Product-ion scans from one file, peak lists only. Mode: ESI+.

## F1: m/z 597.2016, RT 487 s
strong (>30%): 191.129 177.115 138.099 133.089 133.087 131.093 103.076 102.069 102.068 102.066 101.061
medium (5-30%): 391.251 281.188 204.139 191.132 191.127 177.117 161.121 147.103 133.083 116.084 101.063

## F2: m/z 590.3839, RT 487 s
strong (>30%): 460.794 396.869 368.250 367.923 352.241 346.216 339.886 309.708 289.874 286.202 279.196 201.141 191.134 190.121 177.117 177.115 147.103 133.089 133.083 131.109 129.094 102.071

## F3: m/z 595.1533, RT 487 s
strong (>30%): 522.337 430.954 366.981 299.879 249.172 191.129 182.126 177.115 177.113 133.089 133.087 129.094 129.092 109.076 103.078 101.063 101.061
medium (5-30%): 379.257 338.404 331.872 325.227 323.207

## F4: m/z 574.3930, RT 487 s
strong (>30%): 497.661 405.873 403.257 382.258 368.005 367.235 354.900 337.968 303.934 295.845 284.918 263.188 177.117 168.109 145.088 133.091 133.089 133.087 133.085 109.076 101.063 101.061

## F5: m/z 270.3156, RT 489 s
strong (>30%): 270.322 270.319 270.317 270.314
medium (5-30%): 270.311 269.271
weak (<5%): 269.177

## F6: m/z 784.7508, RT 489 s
strong (>30%): 675.464 527.692 514.002 465.314 449.806 440.799 436.298 410.912 377.926 337.228 299.211 279.180 191.125 177.115 177.113 147.096 133.089 133.087 131.071 129.094 129.092 102.068

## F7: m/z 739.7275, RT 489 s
strong (>30%): 177.115 133.089 133.087 129.092 109.076 102.068 101.061
medium (5-30%): 564.347 337.225 264.181 249.172 197.129 133.091 131.091 129.094 116.086 109.078 103.078 103.076 103.075 101.064 101.060

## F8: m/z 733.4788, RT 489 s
strong (>30%): 133.089 133.087 129.094 102.069 101.063
medium (5-30%): 731.487 730.991 730.747 442.054 177.115 147.103 146.093 133.085 131.107 131.091 117.091 109.078 103.078 103.076 102.071 102.068 101.060

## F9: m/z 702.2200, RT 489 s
strong (>30%): 697.064 478.319 466.313 371.252 177.117 177.115 153.105 147.105 147.103 133.091 133.089 133.087 129.096 109.076 102.069 101.061
medium (5-30%): 702.218 697.715 542.088 425.092 131.089 109.073

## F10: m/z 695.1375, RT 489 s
strong (>30%): 319.225 133.089 133.087 129.092
medium (5-30%): 516.316 462.495 452.292 389.272 373.243 365.744 358.993 352.899 311.691 235.156 205.143 191.129 147.107 134.092 109.076 103.079 103.078 102.068

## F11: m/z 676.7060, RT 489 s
strong (>30%): 676.713 147.103 133.091 133.089 133.087 129.092 102.068
medium (5-30%): 608.730 463.567 439.290 383.272 358.739 352.244 301.715 177.115 173.121 127.078 117.091 109.078 109.076 103.078 101.061

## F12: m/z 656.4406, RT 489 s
strong (>30%): 654.446 471.322 456.091 442.300 367.920 322.219 205.148 147.103 133.091 133.089 133.087 133.083 131.091 131.089 129.092 123.093 116.084 103.078 103.076 102.069 101.064 101.060

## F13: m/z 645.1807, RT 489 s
strong (>30%): 177.113 147.103 133.089 133.087 109.076 103.076 102.069
medium (5-30%): 645.185 425.030 409.763 398.013 391.017 387.270 349.231 333.215 264.181 220.149 161.123 130.096 129.096 103.078 101.061

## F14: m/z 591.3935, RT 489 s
strong (>30%): 345.235 177.115 177.113 147.105 147.102 133.089 133.087 109.078 103.076 102.069 102.066
medium (5-30%): 477.052 348.213 325.193 259.156 248.163 244.831 235.159 191.127 133.085 103.075 101.061

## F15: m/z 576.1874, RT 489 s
strong (>30%): 147.103 133.089 133.087 133.085 101.060
medium (5-30%): 407.282 396.262 361.732 358.739 323.224 305.206 269.180 192.133 191.132 178.117 177.115 143.106 133.091 103.078 103.076 101.058 99.081

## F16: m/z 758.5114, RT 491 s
strong (>30%): 756.816 604.422 487.302 464.298 447.804 432.284 432.264 421.967 421.292 405.950 358.745 323.724 313.225 289.866 271.177 191.127 115.080 103.078 102.069 101.063 101.061
medium (5-30%): 397.269

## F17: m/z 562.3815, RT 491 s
strong (>30%): 374.245 352.997 330.871 330.724 309.219 289.920 285.850 271.188 133.089 102.065
medium (5-30%): 553.717 402.274 401.945 384.225 367.756 363.893 326.896 309.959 308.972 276.843 207.135 184.119

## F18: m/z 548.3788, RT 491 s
strong (>30%): 539.688 526.299 489.813 451.762 382.755 317.823 303.934 283.828 278.856 252.812 245.170 240.165 237.803 219.142 190.137 186.110 177.115 155.080 153.103 147.107 133.089 101.061

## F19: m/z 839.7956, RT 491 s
strong (>30%): 133.089 133.087 129.094 117.093 109.075 103.078 103.076 102.068 101.061
medium (5-30%): 837.562 564.880 401.938 385.912 366.754 244.174 242.116 144.079 133.085 117.095 110.036 103.075 99.084

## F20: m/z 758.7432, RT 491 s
strong (>30%): 133.089 133.087 131.091 129.094 103.078 102.069
medium (5-30%): 561.973 500.938 490.128 422.262 372.273 309.711 147.105 147.103 147.100 129.092 124.082 110.037 109.078 109.076 102.068 101.061

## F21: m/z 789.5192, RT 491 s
strong (>30%): 786.033 757.003 529.033 523.237 507.349 377.269 307.862 299.200 298.228 226.152 173.119 151.082 135.102 133.087 131.105 129.092 103.075 99.084
medium (5-30%): 574.366 526.858 129.089 116.084

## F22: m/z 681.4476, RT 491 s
strong (>30%): 133.089 133.087 101.061
medium (5-30%): 681.449 611.619 503.839 489.579 452.309 408.680 377.269 368.008 352.238 333.899 323.889 319.222 177.115 133.091 118.083 103.079 103.076 102.069 99.081

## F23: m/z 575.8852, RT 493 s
strong (>30%): 551.863 529.840 365.245 264.179 261.167 231.158 212.130 211.148 177.113 177.108 176.128 168.109 147.105 140.097 138.097 133.089 133.087 133.085 129.094 116.083 103.076 102.069

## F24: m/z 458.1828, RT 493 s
strong (>30%): 443.157 441.157 387.108 370.102 369.100 149.026
medium (5-30%): 442.160 387.117 369.106 221.140 221.083 205.143 177.115 140.095 139.044

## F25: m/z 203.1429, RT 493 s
strong (>30%): 203.145 203.143
medium (5-30%): 185.136 185.134 170.113 170.111 159.081 155.088 155.086 145.064 142.076 141.073 141.072 131.087 128.065 128.062 119.088 119.087 117.072 117.071 115.057 115.055

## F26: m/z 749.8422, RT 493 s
strong (>30%): 133.089 133.087 129.092 103.078
medium (5-30%): 749.850 749.842 436.298 147.103 138.099 134.093 133.091 133.085 131.091 131.089 117.093 116.086 109.078 103.076 102.069 102.068 101.061 101.060

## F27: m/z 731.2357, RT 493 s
strong (>30%): 545.094 401.026 247.178 177.117 177.115 133.089 133.087 129.090 124.082 103.076 102.068 101.061
medium (5-30%): 703.488 434.284 431.279 358.245 336.222 307.856 301.844 277.701 160.109 131.073

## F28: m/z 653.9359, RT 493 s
strong (>30%): 191.129 177.115 133.087 133.085 129.094 124.084 103.078 103.076 102.068
medium (5-30%): 436.305 416.031 356.984 344.891 279.183 205.145 133.089 124.082 117.057 109.078 109.076 101.061 101.060

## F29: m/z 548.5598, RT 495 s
strong (>30%): 543.362 457.307 430.259 249.172 224.134 205.145 191.129 177.115 173.121 167.119 155.102 146.097 133.089 131.093 124.082 102.069 100.077
medium (5-30%): 293.198 242.165 153.103 147.105 102.068

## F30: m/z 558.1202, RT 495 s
strong (>30%): 487.281 442.286 413.466 391.251 373.900 345.978 345.893 339.728 322.957 302.174 286.703 275.845 264.158 256.831 191.132 173.119 143.110 138.101 133.087 117.093 116.086 103.076

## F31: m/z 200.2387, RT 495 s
strong (>30%): 200.241 200.239 200.236
medium (5-30%): 116.146 114.128

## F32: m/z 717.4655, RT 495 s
strong (>30%): 133.089 133.087 129.092 103.078 103.076 101.061
medium (5-30%): 715.961 412.281 322.227 235.154 177.117 177.115 153.105 147.103 133.085 131.091 116.086 109.078 109.076 102.069 101.063 101.060

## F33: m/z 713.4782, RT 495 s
strong (>30%): 713.482 710.951 698.049 690.716 630.383 520.854 508.831 507.976 497.541 489.817 434.037 415.944 412.285 400.928 380.073 282.870 281.198 133.085 133.083 124.084 103.078 102.071

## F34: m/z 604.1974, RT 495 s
strong (>30%): 235.159 221.142 191.132 191.129 177.117 177.113 177.111 147.103 133.091 133.089 133.087 133.085 131.071 103.076 102.068 101.061
medium (5-30%): 318.880 205.150 197.133 182.126 146.095 102.069

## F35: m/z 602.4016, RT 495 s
strong (>30%): 249.177 212.134 191.129 189.133 177.115 177.113 175.116 147.105 147.103 133.089 133.087 131.091 116.084 109.078 103.076 102.069 102.068 101.063 101.060
medium (5-30%): 221.142 213.153 117.055

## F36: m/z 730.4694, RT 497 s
strong (>30%): 730.474 724.124 707.122 705.694 690.463 684.794 642.955 636.388 632.416 540.110 500.832 474.071 442.020 399.916 372.215 308.217 258.851 133.089 133.087 109.075 103.078 103.076

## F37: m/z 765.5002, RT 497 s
strong (>30%): 763.849 763.845 153.105 133.089 133.087 129.094 102.068 101.061
medium (5-30%): 765.501 763.862 763.858 520.836 412.281 357.256 173.121 143.110 133.092 133.091 133.085 131.089 109.078 103.078

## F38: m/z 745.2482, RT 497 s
strong (>30%): 191.129 153.103 147.103 133.089 133.087 133.085 129.094 129.092 116.084 109.078 103.078 103.076 102.069 101.061 101.060
medium (5-30%): 360.762 337.080 309.225 177.115 151.086 147.102 133.083

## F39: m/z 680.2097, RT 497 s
strong (>30%): 680.212 677.124 671.682 624.070 566.775 537.352 492.570 424.040 386.766 379.260 343.897 191.129 133.089 129.094 129.092 124.082 117.091 109.076 103.079 103.078 101.061 101.060

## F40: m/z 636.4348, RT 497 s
strong (>30%): 632.189 422.685 411.954 383.262 369.245 367.256 340.232 328.223 315.222 191.134 177.117 147.103 147.102 133.089 133.087 116.084 109.078 109.076 103.078 103.076 102.069 101.061

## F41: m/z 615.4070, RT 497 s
strong (>30%): 133.091 133.089 133.087 109.078 101.061
medium (5-30%): 516.018 383.253 280.195 221.142 218.154 191.132 177.115 175.116 160.111 153.105 147.103 133.085 131.089 105.093 103.078 103.076 102.069

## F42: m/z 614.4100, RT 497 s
strong (>30%): 133.089 133.087
medium (5-30%): 425.793 383.275 327.225 307.853 303.879 191.129 177.113 147.103 133.091 131.089 129.094 129.092 117.093 109.078 103.079 103.078 102.071 102.069 102.068 101.061

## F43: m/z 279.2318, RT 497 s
strong (>30%): 279.233 237.131 209.160 192.147 181.125 152.152 150.138 149.102 121.101 109.101 105.072 97.065 95.088 95.087 95.085
medium (5-30%): 209.157 190.132 133.100

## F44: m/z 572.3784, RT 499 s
strong (>30%): 380.767 328.223 322.880 312.211 275.171 263.186 254.173 248.178 242.170 233.162 205.127 177.115 175.122 168.105 162.113 133.089 133.085 124.084 109.076 109.075 101.060 100.077

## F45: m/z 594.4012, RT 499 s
strong (>30%): 537.356 528.844 497.573 488.311 456.959 422.782 409.284 403.933 403.864 401.267 308.719 307.709 297.865 284.182 282.172 268.851 217.137 133.089 133.087 119.071 103.076 102.069

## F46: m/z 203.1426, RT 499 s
strong (>30%): 155.088 141.073 128.064
medium (5-30%): 185.134 174.103 170.113 157.104 156.088 155.090 154.964 153.074 147.084 141.070 139.056 129.072 129.067 119.090 117.076 117.071 116.061 115.055 105.070

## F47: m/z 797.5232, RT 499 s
strong (>30%): 482.805 235.156 147.105 147.103 133.091 133.089 133.087 133.085 131.091 129.094 129.092 127.075 124.084 109.076 103.076 103.075 102.069 102.068 101.063 101.061
medium (5-30%): 133.083 103.078

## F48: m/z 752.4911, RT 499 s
strong (>30%): 727.973 133.089 133.087 131.091 131.089 109.078 103.079 103.078 101.063 101.061 101.060
medium (5-30%): 650.417 392.935 274.181 177.115 177.113 147.102 129.094 129.090 117.095 115.079 102.068

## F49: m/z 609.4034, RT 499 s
strong (>30%): 483.319 351.236 335.229 310.190 288.187 271.198 261.177 235.823 198.138 191.123 177.117 177.113 161.121 153.107 138.097 133.091 133.089 133.085 129.092 117.089 109.076 102.068

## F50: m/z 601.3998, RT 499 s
strong (>30%): 582.377 177.115 133.089 133.087 103.078 103.076 102.068
medium (5-30%): 441.951 375.264 368.453 337.219 328.223 306.706 283.937 221.142 191.129 189.133 147.103 124.082 103.075 101.061 101.060

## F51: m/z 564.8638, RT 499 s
strong (>30%): 407.782 387.273 333.824 317.786 316.987 311.195 289.204 274.199 273.187 177.113 173.116 160.111 147.103 133.089 133.087 129.092 117.093 109.078 109.076 103.076 102.068 101.061

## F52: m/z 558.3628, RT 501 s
strong (>30%): 552.851 395.234 390.017 352.745 347.903 316.714 311.691 295.861 293.177 288.863 280.939 258.172 254.920 231.139 228.160 213.123 133.089 133.087 131.089 103.076 101.061
medium (5-30%): 177.113

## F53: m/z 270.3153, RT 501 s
strong (>30%): 270.322 270.319 270.317 270.314
medium (5-30%): 269.263

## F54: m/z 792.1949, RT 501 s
strong (>30%): 425.962 403.972 363.917 337.902 323.883 318.894 177.113 147.103 133.089 133.087 129.094 124.082 109.078 103.076 102.069 101.063 101.061
medium (5-30%): 491.844 425.966 293.198 123.095 99.081

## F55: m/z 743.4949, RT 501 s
strong (>30%): 741.229 725.933 568.718 524.018 514.020 470.660 470.557 456.051 363.273 357.925 349.237 326.899 306.203 283.155 177.115 133.091 133.089 131.091 116.086 103.078 103.076 101.060

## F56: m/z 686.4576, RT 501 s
strong (>30%): 147.103 133.087 129.092 103.075
medium (5-30%): 583.579 484.119 464.029 456.550 413.765 393.035 357.922 352.736 342.211 338.241 323.212 233.137 226.152 221.145 177.115 133.089 109.076 102.068

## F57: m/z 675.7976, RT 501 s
strong (>30%): 672.112 550.372 368.259 357.922 357.913 356.250 354.242 337.910 330.733 301.718 133.089 133.087 131.089 129.094 116.084 109.076 103.078 102.069 101.080 101.064 101.061 101.060

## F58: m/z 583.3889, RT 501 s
strong (>30%): 426.285 406.262 399.010 383.748 380.255 345.987 341.738 324.717 318.812 316.213 297.852 286.791 286.205 285.946 236.161 230.155 196.141 165.102 133.089 129.094 124.082 116.086

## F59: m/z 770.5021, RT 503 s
strong (>30%): 736.487 697.941 685.953 607.032 529.636 418.271 408.277 389.256 280.068 252.182 223.147 220.154 191.129 133.087 133.085 131.107 131.105 124.086 117.093 109.078 109.076 102.069

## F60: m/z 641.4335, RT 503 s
strong (>30%): 637.832 614.393 444.306 401.020 388.247 385.009 360.249 356.915 354.234 352.902 347.729 347.246 293.704 274.987 215.132 177.117 147.105 133.089 133.087 109.076 103.076 102.068

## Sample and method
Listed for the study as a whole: Penicillium atramentosum, Vibrio cholerae O1 biovar El Tor
Acquired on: timsTOF fleX
Preparation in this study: LC-TIMS-MS/MS and MALDI-TIMS-qTOF imaging on a timsTOF fleX; samples at 1 mg/mL in methanol.
This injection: method: timsTOF fleX
Dataset: TIMSCONVERT Raw Data LC-TIMS-MS/MS MALDI-TIMS-qTOF-DD MAALDI-TIMS-qTOF-IMS
MassIVE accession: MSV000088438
